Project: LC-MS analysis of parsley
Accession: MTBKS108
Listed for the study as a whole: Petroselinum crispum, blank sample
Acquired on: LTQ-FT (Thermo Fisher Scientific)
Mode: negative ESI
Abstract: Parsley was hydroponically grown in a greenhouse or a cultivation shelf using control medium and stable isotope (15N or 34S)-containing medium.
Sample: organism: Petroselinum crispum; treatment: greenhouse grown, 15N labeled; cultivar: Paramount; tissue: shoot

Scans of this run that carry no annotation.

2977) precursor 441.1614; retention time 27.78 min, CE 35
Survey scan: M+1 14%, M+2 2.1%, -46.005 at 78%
DOMINANT (> 50 %): 272.9073 / 311.1728 / 397.2027 / 423.2098
INTERMEDIATE (15–50 %): 129.0058 / 155.0063 / 182.0137 / 221.1720 / 279.2356 / 312.8726 / 324.7684
MINOR (≤ 15 %): 231.1286 / 323.1188 / 410.9743

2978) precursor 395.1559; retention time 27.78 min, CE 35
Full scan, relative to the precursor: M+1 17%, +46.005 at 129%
DOMINANT (> 50 %): 233.1559 / 263.0700 / 293.1484
INTERMEDIATE (15–50 %): 125.0132 / 149.0816 / 160.9077 / 191.0749 / 377.2007
MINOR (≤ 15 %): 112.9908 / 130.9539 / 142.9920 / 159.1054 / 215.0595 / 349.1709

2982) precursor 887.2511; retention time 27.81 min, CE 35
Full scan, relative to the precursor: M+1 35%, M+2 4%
DOMINANT (> 50 %): 443.2252
INTERMEDIATE (15–50 %): 869.0196
MINOR (≤ 15 %): 481.2779 / 491.2845 / 497.1371 / 528.9412 / 555.4256 / 623.2311 / 627.4462 / 673.4284 / 789.1284 / 799.8041 / 843.3795 / 857.2682

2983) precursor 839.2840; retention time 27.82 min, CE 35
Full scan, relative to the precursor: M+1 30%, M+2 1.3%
DOMINANT (> 50 %): 443.4442 / 601.4650 / 705.4415
INTERMEDIATE (15–50 %): 436.1902 / 479.2488 / 497.8708 / 531.1520 / 663.1345 / 777.1238 / 820.9144

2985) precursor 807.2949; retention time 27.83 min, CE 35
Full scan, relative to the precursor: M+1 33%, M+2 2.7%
DOMINANT (> 50 %): 646.1905 / 688.3577 / 766.5779
INTERMEDIATE (15–50 %): 271.9737 / 377.9531 / 415.7402 / 466.1389 / 526.1848 / 635.1810 / 673.2288 / 710.3666 / 772.4746 / 788.7650 / 790.2878

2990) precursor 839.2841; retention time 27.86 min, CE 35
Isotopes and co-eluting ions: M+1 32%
DOMINANT (> 50 %): 821.5038
INTERMEDIATE (15–50 %): 451.4784 / 603.6281 / 809.4677
MINOR (≤ 15 %): 329.1631 / 447.3933 / 584.9017 / 597.2725 / 601.1276 / 615.5228 / 617.2253 / 749.0079 / 805.4085

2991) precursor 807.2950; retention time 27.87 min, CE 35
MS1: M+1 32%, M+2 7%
DOMINANT (> 50 %): 688.2790 / 789.9369
INTERMEDIATE (15–50 %): 444.2062 / 504.2350 / 525.9434 / 570.1083 / 654.1308 / 672.0994 / 706.4987 / 748.1985 / 757.7860 / 766.2886 / 774.1882
MINOR (≤ 15 %): 553.1135

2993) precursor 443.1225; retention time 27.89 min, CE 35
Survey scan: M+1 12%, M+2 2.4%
DOMINANT (> 50 %): 425.1238
MINOR (≤ 15 %): 157.0636 / 175.0168 / 251.1086 / 383.1930 / 407.2294

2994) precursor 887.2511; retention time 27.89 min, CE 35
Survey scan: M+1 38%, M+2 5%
DOMINANT (> 50 %): 443.2531
INTERMEDIATE (15–50 %): 314.1147 / 445.2547 / 796.8647 / 867.1158 / 869.0212
MINOR (≤ 15 %): 447.2353 / 455.1023 / 481.2482 / 497.0099 / 576.9782 / 669.8306 / 771.0854 / 857.5448

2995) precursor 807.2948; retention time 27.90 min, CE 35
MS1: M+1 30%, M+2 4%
DOMINANT (> 50 %): 688.1893 / 766.2679 / 790.2117
INTERMEDIATE (15–50 %): 277.9299 / 360.1420 / 466.5319 / 542.1365 / 580.2441 / 604.2889 / 625.1934 / 669.9592 / 687.3268 / 760.3552 / 765.3336

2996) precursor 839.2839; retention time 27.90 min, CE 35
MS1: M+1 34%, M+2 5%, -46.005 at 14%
DOMINANT (> 50 %): 391.2704 / 496.6881 / 615.2924 / 676.7258 / 735.6122
INTERMEDIATE (15–50 %): 342.1212 / 453.3792 / 601.1613 / 616.2614 / 625.2993 / 751.3080 / 795.6906 / 808.9883 / 821.1683

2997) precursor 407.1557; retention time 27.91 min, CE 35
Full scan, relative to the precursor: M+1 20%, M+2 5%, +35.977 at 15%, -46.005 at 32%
DOMINANT (> 50 %): 361.3252 / 389.0908
INTERMEDIATE (15–50 %): 319.2508 / 331.2190 / 360.7223 / 363.1383 / 371.2493 / 377.2390
MINOR (≤ 15 %): 203.9886 / 277.1159 / 291.2470 / 303.2718 / 347.3388 / 387.0623

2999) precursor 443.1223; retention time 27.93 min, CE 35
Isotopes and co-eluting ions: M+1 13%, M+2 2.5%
DOMINANT (> 50 %): 425.1603
MINOR (≤ 15 %): 156.9825 / 175.0582 / 249.1327 / 251.0715 / 363.0680 / 383.2167 / 407.1989

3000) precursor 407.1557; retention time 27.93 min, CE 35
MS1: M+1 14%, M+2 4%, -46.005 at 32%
DOMINANT (> 50 %): 361.1020
MINOR (≤ 15 %): 124.9087 / 213.1527 / 217.0661 / 245.2271 / 275.1070 / 292.8447 / 331.1371 / 332.9742 / 363.2090 / 375.2827 / 377.1158 / 387.2476 / 388.9500

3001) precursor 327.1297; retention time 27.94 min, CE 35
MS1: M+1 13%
DOMINANT (> 50 %): 165.0844 / 281.1757 / 309.2727
INTERMEDIATE (15–50 %): 124.9619 / 207.1763 / 225.1048
MINOR (≤ 15 %): 159.1001 / 160.8430 / 179.1294 / 237.2137 / 253.1912 / 265.0261 / 283.0866 / 291.2477

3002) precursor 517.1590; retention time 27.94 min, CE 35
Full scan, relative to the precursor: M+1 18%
DOMINANT (> 50 %): 499.2493
INTERMEDIATE (15–50 %): 323.1467
MINOR (≤ 15 %): 305.1595 / 355.2532 / 419.1732 / 437.0699 / 463.3107 / 481.1738

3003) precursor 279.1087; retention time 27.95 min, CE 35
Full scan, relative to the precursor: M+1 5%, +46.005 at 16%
DOMINANT (> 50 %): 88.9339 / 101.0179 / 113.0180 / 119.0209 / 143.0901 / 178.8823
INTERMEDIATE (15–50 %): 131.0759 / 261.0659
MINOR (≤ 15 %): 84.9401 / 98.8884 / 116.9249 / 148.9715 / 160.9156 / 235.0442

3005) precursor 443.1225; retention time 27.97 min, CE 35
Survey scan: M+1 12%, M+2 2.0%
DOMINANT (> 50 %): 425.1704
MINOR (≤ 15 %): 156.9971 / 249.0321 / 251.1383 / 363.0752 / 383.1145 / 397.3487 / 407.1958

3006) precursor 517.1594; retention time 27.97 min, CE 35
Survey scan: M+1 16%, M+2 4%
DOMINANT (> 50 %): 499.1824
INTERMEDIATE (15–50 %): 323.1288
MINOR (≤ 15 %): 157.0214 / 305.1622 / 307.2170 / 419.2607 / 437.1777 / 463.2020 / 481.1636

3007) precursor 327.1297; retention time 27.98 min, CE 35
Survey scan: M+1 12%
DOMINANT (> 50 %): 165.0677 / 281.1917
INTERMEDIATE (15–50 %): 224.9402 / 283.0851 / 309.2400
MINOR (≤ 15 %): 124.9787 / 149.8598 / 161.0856 / 207.1093 / 237.1630 / 247.2405 / 254.2013 / 265.0382 / 308.3220

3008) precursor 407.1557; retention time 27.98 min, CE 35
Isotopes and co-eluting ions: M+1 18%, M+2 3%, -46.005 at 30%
DOMINANT (> 50 %): 361.1169
INTERMEDIATE (15–50 %): 331.2586
MINOR (≤ 15 %): 161.0541 / 275.0623 / 293.1783 / 343.0372 / 363.1648 / 389.2541

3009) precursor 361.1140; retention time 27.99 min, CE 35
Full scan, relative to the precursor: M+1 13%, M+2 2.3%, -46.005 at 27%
DOMINANT (> 50 %): 258.9819 / 297.0871 / 314.9302 / 346.2368
INTERMEDIATE (15–50 %): 113.0275 / 142.8152 / 160.9721 / 168.9860 / 178.9790 / 271.0783 / 343.2688
MINOR (≤ 15 %): 118.9350 / 199.0739 / 245.1758

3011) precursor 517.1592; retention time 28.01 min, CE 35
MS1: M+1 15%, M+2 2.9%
DOMINANT (> 50 %): 499.1816
INTERMEDIATE (15–50 %): 323.1246
MINOR (≤ 15 %): 305.1685 / 307.2614 / 419.1587 / 437.1821 / 457.3259 / 463.0762 / 481.2356

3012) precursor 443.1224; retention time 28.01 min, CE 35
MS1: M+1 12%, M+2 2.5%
DOMINANT (> 50 %): 426.1663
MINOR (≤ 15 %): 157.0295 / 174.9834 / 251.0830 / 252.1761 / 408.2351 / 425.3461

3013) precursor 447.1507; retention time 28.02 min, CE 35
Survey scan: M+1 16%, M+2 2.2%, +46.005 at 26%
DOMINANT (> 50 %): 429.1019
INTERMEDIATE (15–50 %): 293.1511
MINOR (≤ 15 %): 233.1628 / 353.1650 / 359.1478

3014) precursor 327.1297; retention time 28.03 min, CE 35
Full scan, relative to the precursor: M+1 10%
DOMINANT (> 50 %): 165.0250 / 281.1479
INTERMEDIATE (15–50 %): 124.9240 / 149.9766 / 309.1918
MINOR (≤ 15 %): 101.0661 / 161.0270 / 163.0426 / 196.9591 / 207.2025 / 226.9020 / 239.2130 / 242.9545 / 283.0862

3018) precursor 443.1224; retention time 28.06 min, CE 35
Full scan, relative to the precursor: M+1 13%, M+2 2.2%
DOMINANT (> 50 %): 426.1671
INTERMEDIATE (15–50 %): 425.4028
MINOR (≤ 15 %): 156.9516 / 174.9480 / 251.1005 / 252.1538 / 384.2292 / 408.2103

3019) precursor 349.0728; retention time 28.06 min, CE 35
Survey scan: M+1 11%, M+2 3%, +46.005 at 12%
DOMINANT (> 50 %): 169.0563
INTERMEDIATE (15–50 %): 125.0005 / 178.8868 / 186.9628
MINOR (≤ 15 %): 112.9822 / 143.1279 / 161.0879 / 215.0367 / 216.1343 / 216.9221 / 303.1923 / 304.9466 / 313.2966 / 331.1654

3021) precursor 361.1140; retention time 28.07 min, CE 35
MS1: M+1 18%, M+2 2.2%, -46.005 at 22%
DOMINANT (> 50 %): 169.1864 / 178.9726 / 271.1532 / 315.2282 / 346.2440
INTERMEDIATE (15–50 %): 113.0214 / 119.0086 / 142.8629 / 160.8440 / 199.0142 / 211.0384 / 259.2139 / 297.2329 / 343.1934

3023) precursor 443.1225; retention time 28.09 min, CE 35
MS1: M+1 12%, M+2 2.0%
DOMINANT (> 50 %): 425.1784 / 426.1546
MINOR (≤ 15 %): 157.0456 / 175.0840 / 251.0822 / 252.1552 / 364.2146 / 384.2624 / 407.3473 / 408.1685

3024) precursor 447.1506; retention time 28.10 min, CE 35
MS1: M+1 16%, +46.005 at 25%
DOMINANT (> 50 %): 429.1276
INTERMEDIATE (15–50 %): 293.0725
MINOR (≤ 15 %): 233.1322 / 353.1214 / 359.0877

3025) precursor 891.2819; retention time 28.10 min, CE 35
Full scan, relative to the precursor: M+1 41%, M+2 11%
DOMINANT (> 50 %): 443.1586 / 745.4431 / 868.8358
INTERMEDIATE (15–50 %): 491.9083 / 509.3060 / 517.6014 / 527.3865 / 540.7266 / 726.8489 / 787.4601 / 845.0569 / 847.1574 / 861.0399 / 873.2835

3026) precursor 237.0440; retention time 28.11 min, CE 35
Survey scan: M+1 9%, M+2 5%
DOMINANT (> 50 %): 136.9126
MINOR (≤ 15 %): 74.9575 / 175.0692 / 219.0130 / 221.0675

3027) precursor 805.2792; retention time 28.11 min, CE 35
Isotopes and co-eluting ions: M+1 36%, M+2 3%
DOMINANT (> 50 %): 485.3416 / 555.3034 / 769.2155 / 771.3884 / 787.1129
INTERMEDIATE (15–50 %): 233.0891 / 434.2572 / 446.2254 / 491.2714 / 592.0297 / 595.0247 / 643.2534 / 681.1555 / 713.0576

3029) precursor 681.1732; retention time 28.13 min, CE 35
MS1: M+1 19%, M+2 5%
DOMINANT (> 50 %): 447.1371 / 662.0289 / 663.3543
INTERMEDIATE (15–50 %): 269.2429 / 387.0514 / 400.3582 / 443.2148 / 471.3538 / 496.3131 / 540.3320 / 563.1429 / 581.1920 / 594.8903 / 619.5135

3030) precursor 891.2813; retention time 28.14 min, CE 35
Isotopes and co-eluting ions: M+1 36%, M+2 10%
DOMINANT (> 50 %): 443.0593 / 687.0926 / 729.7944 / 847.3680 / 873.2812
INTERMEDIATE (15–50 %): 384.7578 / 501.0816 / 548.3835 / 569.3521 / 677.4016 / 745.1896 / 755.1918 / 761.4190 / 871.3687

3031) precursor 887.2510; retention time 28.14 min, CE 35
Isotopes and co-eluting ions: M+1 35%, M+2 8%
DOMINANT (> 50 %): 766.2950 / 870.0290
INTERMEDIATE (15–50 %): 399.8871 / 644.4473 / 658.1751 / 801.9764
MINOR (≤ 15 %): 324.2465 / 443.1346 / 579.8442 / 630.2025

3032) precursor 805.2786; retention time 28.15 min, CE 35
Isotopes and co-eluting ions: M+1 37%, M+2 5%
DOMINANT (> 50 %): 410.8965 / 443.2324 / 566.1721 / 603.3849 / 639.5710 / 673.2015 / 674.9985 / 707.6270 / 775.3456 / 783.0129
INTERMEDIATE (15–50 %): 501.0155 / 625.5628 / 761.1525 / 767.9579

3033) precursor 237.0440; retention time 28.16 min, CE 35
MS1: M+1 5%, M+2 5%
DOMINANT (> 50 %): 137.0287
MINOR (≤ 15 %): 75.0302 / 175.0111 / 219.1739 / 221.0872

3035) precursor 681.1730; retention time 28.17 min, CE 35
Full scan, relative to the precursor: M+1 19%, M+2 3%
DOMINANT (> 50 %): 443.1326
INTERMEDIATE (15–50 %): 413.9730 / 435.1356 / 519.1143 / 636.3655 / 662.3902 / 663.1795
MINOR (≤ 15 %): 406.1472 / 462.9974 / 480.3871 / 581.2875 / 597.4814 / 644.0945 / 651.5067

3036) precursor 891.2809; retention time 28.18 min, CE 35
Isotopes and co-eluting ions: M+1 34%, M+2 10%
DOMINANT (> 50 %): 443.2557 / 567.2567
INTERMEDIATE (15–50 %): 431.0721 / 441.2469 / 446.2317 / 465.2976 / 517.1951 / 635.1012 / 668.3075 / 847.3932 / 873.1391
MINOR (≤ 15 %): 425.1339 / 536.9377 / 745.3845

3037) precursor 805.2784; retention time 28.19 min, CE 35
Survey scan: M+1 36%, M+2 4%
DOMINANT (> 50 %): 442.9949 / 709.0746 / 762.6660
INTERMEDIATE (15–50 %): 357.2345 / 423.4652 / 531.1406 / 545.2309 / 569.2160 / 571.2748 / 644.9107 / 680.7090 / 717.0197 / 771.3737 / 787.1913

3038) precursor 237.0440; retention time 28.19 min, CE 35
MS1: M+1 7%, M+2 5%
DOMINANT (> 50 %): 136.9158
MINOR (≤ 15 %): 74.9676 / 175.0537 / 219.0454 / 221.0892

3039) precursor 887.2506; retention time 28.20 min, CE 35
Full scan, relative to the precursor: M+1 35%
DOMINANT (> 50 %): 443.8309 / 444.4985 / 712.9214 / 800.3134
INTERMEDIATE (15–50 %): 448.0807 / 479.9045 / 517.1524 / 524.7960 / 532.2343 / 538.1818 / 570.4460 / 688.9642 / 787.8376 / 870.3438

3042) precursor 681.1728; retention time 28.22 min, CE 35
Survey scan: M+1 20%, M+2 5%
DOMINANT (> 50 %): 443.2245 / 637.4419 / 663.2616
INTERMEDIATE (15–50 %): 309.0083 / 447.1374 / 457.1500 / 514.0693 / 519.3748 / 525.0151 / 543.0850 / 557.0126 / 559.4830 / 592.8203 / 593.4586

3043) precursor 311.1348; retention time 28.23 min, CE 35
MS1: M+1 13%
DOMINANT (> 50 %): 265.1806
MINOR (≤ 15 %): 147.0831 / 219.1584 / 245.2271 / 247.1796 / 267.0949 / 293.2360

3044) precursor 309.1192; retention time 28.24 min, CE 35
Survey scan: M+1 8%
DOMINANT (> 50 %): 263.1545
INTERMEDIATE (15–50 %): 179.0606 / 257.0648 / 275.1730 / 291.1657
MINOR (≤ 15 %): 113.0430 / 119.0444 / 129.0686 / 145.0692 / 160.8644 / 181.1422 / 224.9664 / 237.0597 / 265.0456

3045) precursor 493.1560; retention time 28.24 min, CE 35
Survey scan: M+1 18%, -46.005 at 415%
DOMINANT (> 50 %): 257.1230 / 475.2553
INTERMEDIATE (15–50 %): 285.1571 / 377.0896 / 447.2663
MINOR (≤ 15 %): 149.0676 / 275.1508 / 291.2647 / 293.0612 / 308.9924 / 431.4001 / 445.4401 / 448.9597 / 457.2931

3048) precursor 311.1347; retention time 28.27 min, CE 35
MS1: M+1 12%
DOMINANT (> 50 %): 265.1265
MINOR (≤ 15 %): 117.0228 / 147.0860 / 219.1867 / 221.1159 / 245.1698 / 247.1800 / 251.1429 / 267.0261 / 275.0660 / 293.1632

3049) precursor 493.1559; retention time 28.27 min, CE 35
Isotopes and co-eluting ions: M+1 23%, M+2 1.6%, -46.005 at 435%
DOMINANT (> 50 %): 257.0970 / 377.3145 / 475.1540
INTERMEDIATE (15–50 %): 197.1756 / 271.1223 / 275.2142 / 285.1552 / 291.1702 / 293.2824 / 331.0697 / 363.1837 / 446.9704 / 449.2072 / 457.2073

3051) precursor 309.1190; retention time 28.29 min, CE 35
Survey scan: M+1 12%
DOMINANT (> 50 %): 263.1057
INTERMEDIATE (15–50 %): 178.9947
MINOR (≤ 15 %): 101.0526 / 113.0527 / 118.9383 / 144.9848 / 160.9172 / 181.0179 / 224.9348 / 237.1064 / 257.1559 / 265.1831 / 275.2007 / 291.1788

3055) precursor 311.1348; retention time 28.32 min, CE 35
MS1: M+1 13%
DOMINANT (> 50 %): 265.1819
INTERMEDIATE (15–50 %): 219.1801
MINOR (≤ 15 %): 147.0699 / 183.0599 / 221.0088 / 245.0923 / 247.2170 / 267.0728 / 293.1401

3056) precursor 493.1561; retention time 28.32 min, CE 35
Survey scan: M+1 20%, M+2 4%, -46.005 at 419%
DOMINANT (> 50 %): 475.2418
INTERMEDIATE (15–50 %): 257.0374 / 271.2488 / 275.2688 / 291.0628 / 293.0018
MINOR (≤ 15 %): 148.9401 / 197.1471 / 253.0463 / 343.2227 / 372.9966 / 377.2057 / 447.0299 / 457.1468

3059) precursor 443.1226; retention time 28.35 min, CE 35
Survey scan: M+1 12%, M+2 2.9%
DOMINANT (> 50 %): 425.1359
MINOR (≤ 15 %): 157.0117 / 249.1082 / 251.0884 / 407.1896

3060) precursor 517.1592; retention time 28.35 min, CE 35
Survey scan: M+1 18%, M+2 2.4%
DOMINANT (> 50 %): 499.1829
INTERMEDIATE (15–50 %): 323.0897
MINOR (≤ 15 %): 305.0497 / 307.2188 / 419.2110 / 437.2142 / 471.1713 / 481.2206

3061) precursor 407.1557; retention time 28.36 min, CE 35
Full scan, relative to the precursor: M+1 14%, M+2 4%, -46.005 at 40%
DOMINANT (> 50 %): 361.2715
MINOR (≤ 15 %): 199.2391 / 225.1521 / 319.0844 / 321.0488 / 323.0916 / 325.3018 / 329.2322 / 343.1605 / 359.3363 / 363.1277 / 371.1393 / 389.0130

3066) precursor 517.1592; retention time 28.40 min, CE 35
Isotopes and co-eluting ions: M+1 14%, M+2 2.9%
DOMINANT (> 50 %): 499.1913
INTERMEDIATE (15–50 %): 323.2198
MINOR (≤ 15 %): 305.1242 / 307.2527 / 419.2046 / 437.3125 / 457.2316 / 463.2740 / 481.1741

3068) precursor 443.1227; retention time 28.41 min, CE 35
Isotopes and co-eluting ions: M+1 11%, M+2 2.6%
DOMINANT (> 50 %): 425.1226
MINOR (≤ 15 %): 156.9461 / 175.0670 / 249.0181 / 251.0395 / 363.1194 / 383.0935 / 397.2964 / 407.0627

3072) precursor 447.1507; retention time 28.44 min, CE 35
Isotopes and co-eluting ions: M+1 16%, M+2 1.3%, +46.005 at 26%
DOMINANT (> 50 %): 429.1013
INTERMEDIATE (15–50 %): 293.1061
MINOR (≤ 15 %): 233.0509 / 353.2304

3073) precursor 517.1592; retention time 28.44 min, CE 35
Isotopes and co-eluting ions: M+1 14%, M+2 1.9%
DOMINANT (> 50 %): 499.1467
INTERMEDIATE (15–50 %): 323.2203
MINOR (≤ 15 %): 305.1609 / 307.2187 / 419.1838 / 437.2463 / 456.9893 / 481.2358

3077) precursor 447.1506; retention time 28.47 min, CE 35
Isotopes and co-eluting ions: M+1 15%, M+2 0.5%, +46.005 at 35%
DOMINANT (> 50 %): 429.1336
INTERMEDIATE (15–50 %): 293.1928
MINOR (≤ 15 %): 232.9942 / 353.1661

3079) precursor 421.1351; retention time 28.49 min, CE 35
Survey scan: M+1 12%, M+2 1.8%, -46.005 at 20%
DOMINANT (> 50 %): 374.9672
INTERMEDIATE (15–50 %): 327.1815 / 356.9681
MINOR (≤ 15 %): 269.2275 / 323.2776 / 403.1707

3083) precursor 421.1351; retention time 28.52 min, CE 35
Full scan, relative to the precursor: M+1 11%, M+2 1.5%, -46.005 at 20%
DOMINANT (> 50 %): 374.9640
INTERMEDIATE (15–50 %): 356.8565
MINOR (≤ 15 %): 194.9552 / 251.0351 / 259.2085 / 301.1711 / 323.1395 / 327.0515 / 361.2704 / 377.3670 / 403.1956

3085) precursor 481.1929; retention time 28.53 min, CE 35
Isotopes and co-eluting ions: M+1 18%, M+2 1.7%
DOMINANT (> 50 %): 463.1005
INTERMEDIATE (15–50 %): 178.9966 / 353.1141 / 361.1204 / 397.1124 / 415.0754
MINOR (≤ 15 %): 325.0378 / 363.2936 / 365.1960 / 369.0736 / 385.0890 / 435.2993 / 437.0574 / 445.1570

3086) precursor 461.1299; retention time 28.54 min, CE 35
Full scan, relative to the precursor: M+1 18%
DOMINANT (> 50 %): 417.1820
INTERMEDIATE (15–50 %): 443.1899
MINOR (≤ 15 %): 160.9536 / 285.1407 / 414.2489

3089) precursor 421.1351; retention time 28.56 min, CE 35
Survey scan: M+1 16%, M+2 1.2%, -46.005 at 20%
DOMINANT (> 50 %): 375.0225
INTERMEDIATE (15–50 %): 327.1241 / 357.0210
MINOR (≤ 15 %): 223.0353 / 232.8847 / 259.0061 / 323.1903 / 333.1835 / 361.3265 / 374.2830 / 377.3421 / 391.2582 / 403.2812

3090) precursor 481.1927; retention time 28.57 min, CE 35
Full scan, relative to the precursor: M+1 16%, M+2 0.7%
DOMINANT (> 50 %): 463.0570
INTERMEDIATE (15–50 %): 178.9053 / 353.0974 / 361.1754 / 397.1146 / 415.1623
MINOR (≤ 15 %): 211.1976 / 253.2447 / 362.9855 / 365.2880 / 389.3136 / 391.1125 / 435.0199 / 445.1180

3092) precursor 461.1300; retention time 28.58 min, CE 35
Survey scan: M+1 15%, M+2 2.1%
DOMINANT (> 50 %): 417.1715
INTERMEDIATE (15–50 %): 443.1620
MINOR (≤ 15 %): 161.0067 / 285.1154 / 299.0690

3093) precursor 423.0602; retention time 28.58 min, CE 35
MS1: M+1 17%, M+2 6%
DOMINANT (> 50 %): 199.0454 / 260.9880
INTERMEDIATE (15–50 %): 215.0253
MINOR (≤ 15 %): 181.1135 / 242.9534 / 343.2455 / 357.8900 / 375.3830 / 376.1663 / 379.2290

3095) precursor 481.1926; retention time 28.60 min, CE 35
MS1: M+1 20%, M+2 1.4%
DOMINANT (> 50 %): 463.0879
INTERMEDIATE (15–50 %): 179.0497 / 353.0637 / 361.0889 / 397.1124
MINOR (≤ 15 %): 143.0610 / 363.0870 / 365.1296 / 391.1653 / 415.1631 / 429.1454 / 434.9576 / 444.8955 / 447.2460

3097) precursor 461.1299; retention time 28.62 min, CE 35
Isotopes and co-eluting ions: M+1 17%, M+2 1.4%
DOMINANT (> 50 %): 417.1907
INTERMEDIATE (15–50 %): 443.2070
MINOR (≤ 15 %): 160.9386 / 285.1314 / 299.0528 / 340.9881

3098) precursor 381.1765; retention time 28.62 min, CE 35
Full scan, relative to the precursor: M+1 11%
DOMINANT (> 50 %): 335.1198
INTERMEDIATE (15–50 %): 240.9383 / 363.1120
MINOR (≤ 15 %): 118.8364 / 181.0182 / 212.9638 / 219.1357 / 242.0073 / 243.0977 / 257.1183 / 275.0605 / 309.0441 / 329.0782 / 347.3159

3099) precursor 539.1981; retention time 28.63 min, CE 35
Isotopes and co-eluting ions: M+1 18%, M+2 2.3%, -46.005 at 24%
DOMINANT (> 50 %): 495.1699
MINOR (≤ 15 %): 379.2393 / 431.1270 / 457.2228 / 475.2722 / 489.0602 / 497.2793 / 505.0678 / 523.0375

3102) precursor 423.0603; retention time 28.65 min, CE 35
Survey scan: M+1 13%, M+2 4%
DOMINANT (> 50 %): 198.9734 / 261.0519
INTERMEDIATE (15–50 %): 215.0968 / 242.9397
MINOR (≤ 15 %): 119.0485 / 180.9731 / 343.1678 / 379.1634

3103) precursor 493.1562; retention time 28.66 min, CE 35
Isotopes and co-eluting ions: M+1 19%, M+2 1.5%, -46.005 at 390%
DOMINANT (> 50 %): 475.2663
INTERMEDIATE (15–50 %): 197.0835 / 257.0764 / 271.1165 / 275.1018 / 291.1747 / 343.2248
MINOR (≤ 15 %): 293.1128 / 357.1483 / 367.0533 / 373.0604 / 377.1027 / 403.2307 / 447.0146

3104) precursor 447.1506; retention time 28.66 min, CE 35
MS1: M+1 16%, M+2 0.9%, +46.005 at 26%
DOMINANT (> 50 %): 430.1945
INTERMEDIATE (15–50 %): 293.0619 / 294.0784 / 429.3795
MINOR (≤ 15 %): 354.2170

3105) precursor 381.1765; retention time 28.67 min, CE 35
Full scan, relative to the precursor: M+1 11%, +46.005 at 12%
DOMINANT (> 50 %): 335.3099
INTERMEDIATE (15–50 %): 240.9251
MINOR (≤ 15 %): 201.1635 / 251.1277 / 257.1115 / 275.2075 / 293.2711 / 309.1523 / 329.0524 / 345.2996 / 347.1888 / 363.2506 / 366.1875

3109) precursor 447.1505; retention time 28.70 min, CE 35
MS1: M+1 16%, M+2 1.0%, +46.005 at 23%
DOMINANT (> 50 %): 430.1945
INTERMEDIATE (15–50 %): 293.1346 / 294.1765
MINOR (≤ 15 %): 354.1276

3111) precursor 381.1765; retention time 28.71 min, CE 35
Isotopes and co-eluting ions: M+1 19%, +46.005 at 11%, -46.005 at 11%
DOMINANT (> 50 %): 335.1668
INTERMEDIATE (15–50 %): 241.0576 / 363.1228
MINOR (≤ 15 %): 189.0877 / 198.8385 / 250.9109 / 257.2458 / 275.1246 / 309.2384 / 335.8007 / 337.1483 / 347.2523

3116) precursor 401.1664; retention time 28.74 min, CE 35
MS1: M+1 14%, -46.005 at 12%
DOMINANT (> 50 %): 355.1397
MINOR (≤ 15 %): 181.0732 / 209.0880 / 236.9624 / 249.0484 / 265.1082 / 279.2473 / 357.0836 / 383.0948

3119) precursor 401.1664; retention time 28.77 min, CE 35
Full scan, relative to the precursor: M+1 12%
DOMINANT (> 50 %): 355.1160
MINOR (≤ 15 %): 181.0985 / 209.1177 / 249.1494 / 265.1274 / 279.1579 / 383.0095

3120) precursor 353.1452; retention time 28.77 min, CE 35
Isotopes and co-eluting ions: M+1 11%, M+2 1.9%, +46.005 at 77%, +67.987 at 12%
DOMINANT (> 50 %): 221.0851
MINOR (≤ 15 %): 113.0261 / 161.0550 / 233.1217 / 335.2181

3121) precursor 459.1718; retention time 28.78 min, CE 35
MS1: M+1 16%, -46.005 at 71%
DOMINANT (> 50 %): 413.3014
MINOR (≤ 15 %): 233.1862 / 293.1246 / 415.2571 / 442.2069

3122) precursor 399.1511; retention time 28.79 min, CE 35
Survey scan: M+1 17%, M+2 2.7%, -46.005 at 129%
DOMINANT (> 50 %): 353.2758
INTERMEDIATE (15–50 %): 237.1733 / 381.2207
MINOR (≤ 15 %): 219.1958 / 265.2990 / 266.1904 / 267.2278 / 279.2216 / 311.1487 / 323.3276 / 355.0677 / 363.0284

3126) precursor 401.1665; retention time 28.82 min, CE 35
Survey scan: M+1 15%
DOMINANT (> 50 %): 355.1645
MINOR (≤ 15 %): 166.0522 / 181.1595 / 190.8825 / 209.0988 / 237.0924 / 249.0839 / 265.1251 / 279.1172 / 325.0673 / 357.1892 / 383.0686

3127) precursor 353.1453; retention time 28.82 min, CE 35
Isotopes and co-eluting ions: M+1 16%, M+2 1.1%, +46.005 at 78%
DOMINANT (> 50 %): 221.0761
MINOR (≤ 15 %): 112.9823 / 124.9129 / 160.9734

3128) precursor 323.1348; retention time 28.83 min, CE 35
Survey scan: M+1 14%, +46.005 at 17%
DOMINANT (> 50 %): 142.9787 / 179.0130
INTERMEDIATE (15–50 %): 100.9544 / 112.9029 / 118.9243 / 130.8504 / 161.0620 / 305.0659
MINOR (≤ 15 %): 125.0956 / 149.0639 / 218.9941 / 237.1227 / 263.1500 / 293.2762

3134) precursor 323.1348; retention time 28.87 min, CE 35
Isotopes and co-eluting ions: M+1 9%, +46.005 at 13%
DOMINANT (> 50 %): 112.9621 / 119.0272 / 142.9685 / 161.0639 / 178.9840
INTERMEDIATE (15–50 %): 101.0253 / 131.0350 / 305.1975
MINOR (≤ 15 %): 149.0503 / 219.0674 / 279.0652 / 281.2481 / 293.2375 / 304.3654

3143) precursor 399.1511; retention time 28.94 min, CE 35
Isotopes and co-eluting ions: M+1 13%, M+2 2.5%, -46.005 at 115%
DOMINANT (> 50 %): 353.2252
INTERMEDIATE (15–50 %): 237.1928 / 363.1872
MINOR (≤ 15 %): 134.9883 / 195.1124 / 219.0717 / 265.3039 / 266.2622 / 267.0412 / 279.2656 / 339.0031 / 355.1964 / 381.1197

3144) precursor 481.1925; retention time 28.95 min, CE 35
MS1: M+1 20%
DOMINANT (> 50 %): 361.1406 / 363.1396 / 463.0590
INTERMEDIATE (15–50 %): 397.2125 / 415.1314 / 437.1786 / 445.1546
MINOR (≤ 15 %): 263.1926 / 325.2519 / 341.1930 / 385.0544 / 391.1721 / 395.0127 / 419.1998

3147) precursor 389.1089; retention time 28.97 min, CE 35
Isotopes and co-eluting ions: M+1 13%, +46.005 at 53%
DOMINANT (> 50 %): 227.0705
INTERMEDIATE (15–50 %): 196.9836 / 359.1060
MINOR (≤ 15 %): 164.1123 / 179.0542 / 353.1544
